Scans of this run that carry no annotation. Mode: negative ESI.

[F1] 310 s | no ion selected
255.2000 999

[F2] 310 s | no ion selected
255.2000 999

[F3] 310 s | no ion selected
255.2000 999

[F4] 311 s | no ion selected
255.2000 999

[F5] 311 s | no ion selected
288.2900 999

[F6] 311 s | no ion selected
241.2000 999

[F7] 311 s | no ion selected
241.0000 999

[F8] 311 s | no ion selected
255.2000 999

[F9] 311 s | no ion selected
255.2000 999

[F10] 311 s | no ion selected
255.2000 999

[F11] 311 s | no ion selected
255.2000 999

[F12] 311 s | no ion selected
288.2900 999

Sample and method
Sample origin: Mus musculus
Mass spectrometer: Agilent 6460 QQQ
Material: liver metabolite extract with MED1 condensates
Method: standard dilution 1 in 20
Metabolite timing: added before incubation
Fraction: input
Extract: no heat step
Treatment: MED1 low-complexity domain with 150 nM RNA
Project: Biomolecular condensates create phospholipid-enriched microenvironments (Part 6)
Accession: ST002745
